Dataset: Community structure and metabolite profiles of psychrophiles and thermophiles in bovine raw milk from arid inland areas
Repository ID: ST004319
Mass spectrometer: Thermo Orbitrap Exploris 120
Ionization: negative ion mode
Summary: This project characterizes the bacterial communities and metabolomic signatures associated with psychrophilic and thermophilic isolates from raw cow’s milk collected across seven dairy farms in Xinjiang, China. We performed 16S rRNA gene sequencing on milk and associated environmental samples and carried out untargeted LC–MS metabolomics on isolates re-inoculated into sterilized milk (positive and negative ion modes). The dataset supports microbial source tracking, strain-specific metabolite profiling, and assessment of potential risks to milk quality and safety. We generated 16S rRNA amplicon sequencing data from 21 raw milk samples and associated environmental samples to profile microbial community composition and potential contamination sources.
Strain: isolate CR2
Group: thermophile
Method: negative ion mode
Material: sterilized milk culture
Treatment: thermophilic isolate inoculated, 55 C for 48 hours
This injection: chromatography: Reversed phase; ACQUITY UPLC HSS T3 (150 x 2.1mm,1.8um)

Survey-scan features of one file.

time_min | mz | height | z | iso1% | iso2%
5.34 | 558.349 | 8.1e4 | - | - | -
5.34 | 727.255 | 6.9e4 | 1 | 39 | 29
5.34 | 699.292 | 6.9e4 | 1 | 46 | -
5.34 | 685.208 | 5.8e4 | - | - | -
5.34 | 532.300 | 5.6e4 | - | - | -
5.34 | 703.217 | 5.1e4 | - | - | -
5.34 | 355.189 | 4.6e4 | - | - | -
5.34 | 397.078 | 4.4e4 | - | - | -
5.34 | 760.482 | 4.0e4 | - | - | -
5.34 | 657.246 | 3.4e4 | - | - | -
5.34 | 333.136 | 3.3e4 | - | - | -
5.34 | 235.122 | 3.0e4 | - | - | -
5.34 | 553.202 | 2.9e4 | - | - | -
5.34 | 323.107 | 2.8e4 | - | - | -
5.34 | 792.488 | 2.7e4 | - | - | -
5.34 | 805.232 | 2.4e4 | - | - | -
5.34 | 405.066 | 2.1e4 | - | - | -
5.34 | 255.067 | 1.9e4 | - | - | -
5.34 | 608.358 | 4.6e4 | 1 | 62 | -
5.34 | 365.141 | 3.1e4 | - | - | -
5.34 | 675.209 | 3.0e4 | - | - | -
5.34 | 263.166 | 2.3e4 | - | - | -
5.34 | 369.265 | 2.0e4 | - | - | -
5.34 | 155.994 | 1.7e4 | - | - | -
5.35 | 477.020 | 7.2e4 | - | - | -
5.35 | 294.983 | 5.2e4 | - | - | -
5.35 | 347.200 | 4.3e4 | - | - | -
5.35 | 273.972 | 4.3e4 | - | - | -
5.35 | 397.026 | 3.1e4 | - | - | -
5.35 | 419.198 | 2.7e4 | - | - | -
5.35 | 230.987 | 2.5e4 | - | - | -
5.35 | 183.030 | 2.3e4 | - | - | -
5.35 | 299.099 | 2.3e4 | - | - | -
5.35 | 479.019 | 2.0e4 | - | - | -
5.35 | 379.212 | 1.8e4 | - | - | -
5.35 | 206.155 | 2.8e5 | 1 | 12 | -
5.35 | 319.049 | 6.0e4 | - | - | -
5.35 | 279.197 | 5.8e4 | - | - | -
5.35 | 137.987 | 2.2e4 | - | - | -
5.35 | 283.062 | 2.1e4 | - | - | -
